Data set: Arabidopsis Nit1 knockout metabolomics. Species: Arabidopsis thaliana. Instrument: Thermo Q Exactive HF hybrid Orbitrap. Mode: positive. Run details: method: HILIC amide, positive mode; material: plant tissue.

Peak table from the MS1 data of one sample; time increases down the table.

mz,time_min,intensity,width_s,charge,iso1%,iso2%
295.1504,9.94,1.4e6,3,1,12,-
390.0803,9.94,9.6e5,3,1,14,-
74.0965,9.96,2.1e6,5,-,-,-
444.1352,9.97,2.6e6,2,1,16,-
455.1513,9.97,1.3e6,3,1,23,-
414.1247,9.97,1.3e6,3,1,11,-
118.0864,9.98,3.5e6,38,-,-,-
205.0822,9.98,4.2e6,5,1,7,-
357.0622,9.98,4.2e6,7,1,14,-
422.0365,9.98,4.0e6,4,1,10,-
235.0928,9.98,1.6e6,5,1,8,-
295.1139,9.98,1.3e6,5,1,15,-
374.0888,9.98,1.3e6,9,1,15,-
102.0551,9.98,1.3e6,6,-,-,-
302.0875,9.98,1.3e6,4,1,12,-
536.1829,9.98,1.1e6,3,1,18,-
262.0510,9.98,9.0e5,6,-,-,-
65.7704,9.98,9.0e5,5,-,-,-
140.0344,9.98,8.9e5,5,-,-,-
184.0642,9.98,8.7e5,6,-,-,-
584.0896,9.99,6.2e6,3,1,16,5
261.0374,9.99,1.6e6,3,1,4,-
196.0641,9.99,1.4e6,6,-,-,-
471.1465,9.99,1.2e6,2,-,-,-
170.1177,9.99,1.1e6,8,-,-,-
178.0714,9.99,8.5e5,5,-,-,-
286.1401,10.00,5.2e6,2,1,14,-
76.0359,10.00,3.1e6,2,-,-,-
76.0373,10.00,2.1e6,2,-,-,-
111.0089,10.00,1.6e6,2,-,-,-
94.0452,10.01,7.0e6,2,1,4,-
326.1200,10.01,6.4e6,2,1,23,14
589.0321,10.01,3.6e6,2,1,28,15
192.0620,10.01,3.5e6,4,1,14,16
123.0405,10.01,3.5e6,2,1,12,12
301.2239,10.01,2.8e6,2,1,15,-
131.1293,10.01,2.4e6,8,-,-,-
455.2354,10.01,2.2e6,2,1,22,-
170.0463,10.01,1.1e6,3,1,12,-
82.5372,10.02,7.6e6,2,-,-,-
223.9893,10.02,4.4e6,2,1,26,24
202.9974,10.02,3.8e6,3,1,11,16
146.0300,10.02,1.8e6,3,1,13,14
82.0139,10.02,1.6e6,2,1,13,17
91.5425,10.02,1.4e6,2,-,-,-
221.0080,10.02,1.4e6,3,-,-,-
316.9780,10.02,1.3e6,3,1,33,34
355.9804,10.02,1.3e6,2,-,-,-
155.0302,10.02,1.2e6,4,-,-,-
171.0435,10.02,1.1e6,4,-,-,-
83.5360,10.02,1.0e6,2,-,-,-
337.9698,10.02,1.0e6,2,-,-,-
95.0440,10.02,8.8e5,2,-,-,-
129.0202,10.03,5.6e6,2,1,7,5
83.0375,10.03,9.7e5,2,-,-,-
129.1387,10.04,2.4e6,2,-,-,-
118.0653,10.04,1.9e6,12,-,-,-
123.0405,10.04,1.8e6,3,-,-,-
74.0965,10.05,2.0e6,4,-,-,-
100.0758,10.06,7.9e6,4,-,-,-
152.0388,10.07,1.3e6,4,-,-,-
74.0965,10.07,1.9e6,3,-,-,-
72.0809,10.08,1.9e6,3,-,-,-
156.0770,10.10,3.6e6,5,1,7,-
130.0500,10.10,2.3e6,2,-,-,-
308.0815,10.10,1.6e6,2,2,27,-
218.1866,10.10,1.6e6,4,1,10,-
318.0683,10.10,1.6e6,3,2,47,-
275.2082,10.10,1.2e6,3,1,13,-
261.1925,10.10,1.2e6,3,1,12,-
635.1288,10.10,1.1e6,2,1,34,26
146.1585,10.10,1.1e6,5,-,-,-
146.1594,10.10,1.0e6,8,-,-,-
175.1192,10.11,7.3e6,6,1,6,-
160.1810,10.11,7.2e6,8,-,-,-
147.0765,10.11,3.4e6,12,1,8,-
164.0742,10.11,1.1e6,13,1,4,-
112.1122,10.12,3.9e6,6,1,7,-
72.0809,10.12,2.6e6,3,1,5,-
118.0653,10.12,1.8e6,4,-,-,-
146.1722,10.12,1.6e6,6,-,-,-
88.0758,10.13,3.6e6,3,-,-,-
291.0761,10.13,1.0e6,3,-,-,-
278.5728,10.13,9.0e5,3,2,26,-
74.0966,10.14,2.2e6,5,-,-,-
128.0194,10.15,4.8e6,4,1,3,-
100.0758,10.16,7.8e6,9,-,-,-
110.0089,10.16,6.7e6,3,-,-,-
130.0501,10.16,1.5e6,2,-,-,-
131.1293,10.16,1.7e6,17,-,-,-
163.1330,10.17,2.3e6,14,-,-,-
129.1388,10.18,6.6e6,6,-,-,-
234.1815,10.18,1.1e6,6,1,12,-
88.0758,10.19,4.2e6,10,-,-,-
74.0965,10.22,2.0e6,2,-,-,-
118.0653,10.22,1.9e6,5,-,-,-
536.1829,10.22,1.3e6,2,1,17,-
263.0878,10.22,8.6e5,12,1,12,-
118.0864,10.22,3.4e6,30,-,-,-
116.0708,10.22,2.4e6,13,-,-,-
130.0500,10.22,1.8e6,7,-,-,-
102.0551,10.22,1.1e6,8,1,3,-
100.0758,10.25,7.9e6,3,-,-,-
110.0088,10.25,3.2e6,5,-,-,-
158.0272,10.26,6.5e6,9,1,6,-
116.0708,10.28,2.0e6,3,-,-,-
74.0965,10.29,2.4e6,2,1,6,-
118.0653,10.29,1.8e6,6,-,-,-
84.9598,10.29,1.9e6,1,-,-,-
143.9971,10.30,2.4e6,2,-,-,-
112.1122,10.31,4.3e6,3,-,-,-
160.1810,10.32,4.5e6,6,1,7,-
72.0809,10.32,3.0e6,4,1,5,-
147.1627,10.32,2.5e6,8,1,9,-
74.0965,10.32,2.0e6,2,-,-,-
255.9445,10.32,1.3e6,6,-,-,-
143.9971,10.33,4.3e6,7,1,4,-
116.0708,10.33,1.7e6,37,-,-,-
185.0236,10.33,1.3e6,5,-,-,-
214.9177,10.34,1.2e6,6,-,-,-
100.0758,10.34,7.9e6,9,-,-,-
88.0758,10.35,4.1e6,4,-,-,-
74.0966,10.36,2.1e6,6,-,-,-
118.0653,10.37,1.9e6,11,1,11,-
308.2184,10.39,9.3e5,19,-,-,-
100.0758,10.42,8.0e6,4,-,-,-
74.0966,10.46,2.1e6,2,-,-,-
129.1388,10.48,6.3e6,4,-,-,-
61.0399,10.48,1.3e6,34,-,-,-
84.9599,10.49,4.4e6,5,-,-,-
74.0966,10.50,2.5e6,3,-,-,-
123.0555,10.50,1.1e6,21,-,-,-
88.0759,10.51,4.4e6,28,-,-,-
129.1387,10.56,5.1e6,8,-,-,-
74.0966,10.56,2.1e6,3,-,-,-
72.0809,10.56,1.3e6,3,-,-,-
84.0446,10.56,1.1e6,13,-,-,-
72.0809,10.62,1.1e6,7,-,-,-
84.9598,10.63,2.9e6,5,-,-,-
118.0864,10.65,3.2e6,2,-,-,-
84.9599,10.65,2.2e6,3,-,-,-
74.0965,10.65,2.2e6,7,-,-,-
118.0655,10.65,1.4e6,3,-,-,-
163.1330,10.68,2.5e6,49,-,-,-
74.0965,10.70,2.1e6,2,-,-,-
118.0864,10.73,3.3e6,11,-,-,-
129.1389,10.74,2.6e6,2,-,-,-
74.0602,10.74,9.2e5,5,-,-,-
158.0272,10.78,6.7e6,10,-,-,-
214.0802,10.78,1.1e6,24,-,-,-
141.9588,10.79,1.4e6,41,1,2,-
74.0966,10.80,2.1e6,5,-,-,-
61.0400,10.80,1.3e6,9,-,-,-
112.1122,10.80,1.1e6,10,-,-,-
72.0809,10.80,9.1e5,13,-,-,-
84.9598,10.81,1.9e6,12,-,-,-
118.0653,10.81,1.6e6,3,-,-,-
84.0446,10.81,1.0e6,6,-,-,-
88.0759,10.86,4.1e6,3,-,-,-
61.0400,10.86,1.1e6,3,-,-,-
141.9588,10.90,1.5e6,4,1,3,-
129.1388,10.93,3.1e6,13,-,-,-
118.0655,10.93,1.7e6,4,1,9,-
182.9854,10.93,1.7e6,105,1,5,-
130.0500,10.93,1.1e6,2,-,-,-
112.1122,10.93,1.1e6,2,-,-,-
123.0554,10.93,8.8e5,8,-,-,-
147.0765,10.94,1.6e6,33,-,-,-
116.0708,10.94,1.5e6,10,-,-,-
118.0653,10.96,1.8e6,9,-,-,-
84.0445,10.96,1.2e6,3,-,-,-
129.1387,10.99,3.6e6,6,-,-,-
118.0864,10.99,3.6e6,7,-,-,-
175.1192,10.99,1.8e6,15,-,-,-
61.0399,10.99,1.5e6,6,-,-,-
112.1122,10.99,1.3e6,6,1,9,-
130.0500,10.99,1.2e6,3,-,-,-
242.9829,10.99,1.2e6,80,-,-,-
72.0809,10.99,9.3e5,12,-,-,-
84.9598,11.00,1.4e6,2,-,-,-
61.0400,11.03,1.5e6,2,-,-,-
158.0272,11.06,5.9e6,12,-,-,-
118.0654,11.07,1.8e6,3,-,-,-
214.0777,11.10,1.2e6,141,-,-,-
100.0758,11.10,8.0e6,19,-,-,-
158.0272,11.10,6.3e6,17,-,-,-
163.1330,11.10,2.5e6,10,-,-,-
236.0742,11.10,8.7e5,202,-,-,-
125.9864,11.14,2.6e6,4,-,-,-
129.1387,11.14,1.6e6,4,-,-,-
116.0708,11.14,1.3e6,6,-,-,-
88.0758,11.15,4.4e6,26,-,-,-
74.0965,11.16,2.1e6,11,-,-,-
74.0965,11.18,1.9e6,2,-,-,-
125.9864,11.21,2.3e6,7,-,-,-
116.0708,11.21,1.1e6,7,-,-,-
74.0966,11.22,1.9e6,4,-,-,-
118.0864,11.24,3.7e6,24,-,-,-
125.9866,11.27,1.7e6,3,-,-,-
84.9598,11.27,9.9e5,3,-,-,-
163.1330,11.30,2.5e6,25,-,-,-
141.9588,11.31,1.5e6,49,-,-,-
84.9598,11.32,1.0e6,6,-,-,-
74.0965,11.33,2.0e6,2,-,-,-
79.0213,11.33,8.8e5,3,-,-,-
118.0653,11.34,1.6e6,6,-,-,-
116.0708,11.34,1.2e6,9,-,-,-
74.0965,11.36,2.0e6,13,-,-,-
88.0758,11.42,4.4e6,11,-,-,-
61.0399,11.43,1.8e6,4,-,-,-
129.1387,11.43,1.2e6,14,-,-,-
158.0272,11.46,6.5e6,48,-,-,-
141.0005,11.46,2.3e6,227,1,7,-
84.9598,11.48,8.9e5,5,-,-,-
61.0399,11.51,1.7e6,3,-,-,-
259.1478,11.52,1.1e6,70,-,-,-
214.0993,11.54,1.0e6,6,-,-,-
77.0390,11.54,9.2e5,15,-,-,-
84.0445,11.56,1.1e6,3,-,-,-
74.0965,11.57,2.0e6,7,-,-,-
61.0399,11.57,1.7e6,2,-,-,-
100.0759,11.59,7.7e6,5,-,-,-
163.1330,11.61,2.5e6,2,-,-,-
88.0758,11.62,4.4e6,5,-,-,-
84.0445,11.62,1.1e6,5,-,-,-
116.0708,11.62,1.0e6,11,-,-,-
163.1330,11.64,2.4e6,2,-,-,-
61.0399,11.66,1.9e6,6,-,-,-
118.0653,11.67,1.6e6,17,-,-,-
125.9864,11.67,1.4e6,10,-,-,-
88.0758,11.70,4.4e6,57,-,-,-
118.0653,11.70,1.6e6,3,-,-,-
118.0864,11.73,3.9e6,75,-,-,-
116.0708,11.73,1.0e6,7,-,-,-
79.0213,11.73,8.8e5,4,-,-,-
141.9588,11.78,1.2e6,6,-,-,-
116.0708,11.79,1.0e6,4,-,-,-
61.0399,11.80,1.9e6,2,-,-,-
163.1330,11.82,2.5e6,13,-,-,-
84.0445,11.85,1.1e6,8,-,-,-
61.0400,11.89,2.1e6,7,-,-,-
141.9588,11.91,1.1e6,26,1,3,-
116.0708,11.92,1.0e6,8,-,-,-
163.1330,11.94,2.5e6,7,-,-,-
61.0399,11.97,1.9e6,4,-,-,-
61.0399,11.99,1.9e6,2,-,-,-
61.0399,12.03,2.0e6,1,-,-,-
116.0708,12.04,9.1e5,6,-,-,-
100.0758,12.08,8.0e6,5,-,-,-
61.0400,12.10,2.1e6,8,-,-,-
74.0966,12.10,1.6e6,7,-,-,-
116.0708,12.10,9.3e5,5,-,-,-
163.1330,12.10,2.5e6,9,-,-,-
118.0653,12.13,1.8e6,14,-,-,-
116.0708,12.16,9.4e5,12,-,-,-
84.0446,12.17,8.5e5,4,-,-,-
146.0636,12.20,7.7e6,5,-,-,-
118.0653,12.25,1.8e6,4,-,-,-
61.0399,12.26,1.9e6,2,-,-,-
146.0636,12.29,7.5e6,4,-,-,-
158.0272,12.32,5.9e6,17,-,-,-
163.1330,12.32,2.5e6,42,-,-,-
61.0400,12.32,1.8e6,8,-,-,-
116.0708,12.34,9.7e5,3,-,-,-
74.0965,12.40,1.3e6,7,-,-,-
116.0708,12.40,9.7e5,5,-,-,-
118.0653,12.42,1.8e6,13,-,-,-
146.0636,12.46,7.2e6,8,-,-,-
116.0708,12.46,9.9e5,11,-,-,-
158.0272,12.50,5.8e6,10,-,-,-
61.0399,12.50,1.6e6,2,-,-,-
61.0399,12.52,1.7e6,11,-,-,-
74.0965,12.60,1.3e6,7,-,-,-
118.0653,12.62,1.8e6,1,-,-,-
146.0636,12.65,7.2e6,7,-,-,-
61.0399,12.68,1.7e6,7,-,-,-
74.0965,12.68,1.3e6,5,-,-,-
116.0708,12.68,1.0e6,8,-,-,-
84.0445,12.68,9.5e5,7,-,-,-
158.0272,12.68,5.3e6,21,-,-,-
61.0400,12.74,1.4e6,2,-,-,-
146.0636,12.76,6.2e6,3,-,-,-
130.0500,12.77,9.4e5,6,-,-,-
118.0654,12.78,1.5e6,2,-,-,-
61.0399,12.80,1.5e6,1,-,-,-
146.0636,12.81,5.6e6,2,-,-,-
116.0708,12.85,1.1e6,13,-,-,-
146.0636,12.86,6.3e6,3,-,-,-
84.0445,12.86,9.3e5,5,-,-,-
118.0653,12.88,1.8e6,7,-,-,-
61.0399,12.89,1.4e6,5,-,-,-
84.0445,12.89,9.3e5,3,-,-,-
118.0654,12.90,1.7e6,2,-,-,-
146.0636,12.92,6.0e6,3,-,-,-
84.0445,12.95,1.0e6,4,-,-,-
163.1330,12.96,2.4e6,18,-,-,-
130.0500,12.97,8.6e5,4,-,-,-
146.0636,12.98,5.8e6,7,-,-,-
118.0864,12.98,2.1e6,2,-,-,-
130.0500,13.01,8.7e5,3,-,-,-
74.0965,13.03,9.6e5,1,-,-,-
84.0445,13.03,9.5e5,4,-,-,-
118.0653,13.04,1.9e6,3,-,-,-
116.0708,13.04,1.1e6,12,-,-,-
130.0500,13.04,8.5e5,5,-,-,-
118.0864,13.05,2.4e6,14,-,-,-
74.0965,13.06,1.1e6,2,-,-,-
146.0636,13.12,5.4e6,6,-,-,-
118.0653,13.12,1.9e6,7,-,-,-
74.0965,13.12,1.0e6,5,-,-,-
163.1330,13.13,2.4e6,7,-,-,-
147.0765,13.14,1.4e6,53,1,6,-
130.0500,13.14,9.3e5,6,-,-,-
84.0445,13.15,9.3e5,3,-,-,-
61.0399,13.16,1.5e6,3,-,-,-
74.0965,13.18,9.7e5,5,-,-,-
130.0500,13.23,8.6e5,7,-,-,-
61.0400,13.24,1.3e6,3,1,2,-
118.0864,13.25,1.7e6,12,-,-,-
74.0965,13.25,9.3e5,3,-,-,-
88.0758,13.26,3.3e6,16,-,-,-
118.0653,13.27,1.9e6,6,-,-,-
84.0445,13.27,9.4e5,6,-,-,-
163.1330,13.29,2.3e6,5,-,-,-
116.0708,13.31,1.2e6,16,1,6,-
74.0965,13.31,1.2e6,3,-,-,-
146.0636,13.31,5.3e6,6,-,-,-
107.9669,13.33,9.2e5,18,-,-,-
61.0399,13.35,1.4e6,9,-,-,-
74.0965,13.35,9.9e5,3,-,-,-
146.0636,13.36,4.7e6,7,-,-,-
74.0965,13.38,1.1e6,4,-,-,-
84.0445,13.38,9.6e5,6,-,-,-
163.1330,13.43,2.3e6,9,-,-,-
146.0635,13.45,4.2e6,1,-,-,-
146.1653,13.46,1.5e6,12,-,-,-
74.0965,13.46,1.0e6,6,-,-,-
107.9669,13.46,8.8e5,7,-,-,-
84.0445,13.46,8.8e5,2,-,-,-
102.1279,13.46,8.5e5,3,-,-,-
158.0272,13.52,5.4e6,47,-,-,-
147.0765,13.52,9.5e5,25,-,-,-
61.0399,13.52,1.2e6,4,-,-,-
116.0708,13.53,9.4e5,12,-,-,-
74.0965,13.53,9.2e5,2,-,-,-
88.0758,13.54,3.1e6,7,-,-,-
118.0653,13.55,2.0e6,13,-,-,-
146.0636,13.56,4.2e6,6,-,-,-
107.9669,13.56,9.2e5,5,-,-,-
74.0965,13.58,9.9e5,3,-,-,-
84.0445,13.59,9.6e5,4,-,-,-
102.1279,13.59,8.7e5,8,1,8,-
146.0636,13.61,4.2e6,2,-,-,-
102.1279,13.64,9.0e5,2,-,-,-
163.1330,13.65,2.4e6,26,-,-,-
88.0758,13.65,3.1e6,4,-,-,-
61.0399,13.65,1.2e6,5,-,-,-
74.0965,13.65,1.0e6,2,-,-,-
146.0635,13.66,3.9e6,3,-,-,-
74.0965,13.66,1.1e6,2,-,-,-
107.9669,13.66,8.6e5,9,-,-,-
84.0445,13.67,9.7e5,2,-,-,-
88.0758,13.69,3.1e6,3,-,-,-
74.0965,13.72,1.2e6,5,-,-,-
118.0864,13.73,1.1e6,4,-,-,-
61.0399,13.73,1.1e6,2,-,-,-
118.0653,13.75,1.8e6,2,-,-,-
61.0399,13.75,1.0e6,2,-,-,-
118.0864,13.77,9.4e5,4,-,-,-
102.1279,13.77,8.8e5,3,-,-,-
84.0445,13.77,8.5e5,5,-,-,-
74.0965,13.77,1.1e6,1,-,-,-
158.0272,13.78,4.5e6,3,-,-,-
118.0653,13.78,2.0e6,3,-,-,-
61.0400,13.82,1.0e6,2,-,-,-
146.0636,13.83,4.2e6,4,-,-,-
116.0708,13.83,9.9e5,16,-,-,-
118.0864,13.83,9.3e5,1,-,-,-
102.1279,13.83,8.9e5,5,-,-,-
158.0272,13.84,5.2e6,31,-,-,-
118.0864,13.87,8.9e5,8,-,-,-
74.0965,13.87,1.3e6,2,-,-,-
118.0653,13.89,2.0e6,3,-,-,-
146.0636,13.90,3.6e6,1,-,-,-
163.1330,13.90,2.4e6,1,-,-,-
163.1330,13.92,2.2e6,2,-,-,-
146.0636,13.92,3.6e6,2,-,-,-
118.0653,13.92,2.0e6,3,-,-,-
88.0758,13.94,3.2e6,15,-,-,-
118.0653,13.95,2.1e6,4,-,-,-
61.0399,13.95,9.1e5,1,-,-,-
146.0636,13.96,3.4e6,3,-,-,-
163.1330,14.01,2.3e6,5,-,-,-
92.0370,14.01,1.1e6,1,1,6,-
118.0653,14.02,2.1e6,3,-,-,-
74.0965,14.02,1.4e6,10,-,-,-
163.1330,14.03,2.3e6,7,-,-,-
88.0758,14.03,3.1e6,6,-,-,-
74.0965,14.05,1.5e6,2,-,-,-
61.0399,14.05,8.6e5,2,-,-,-
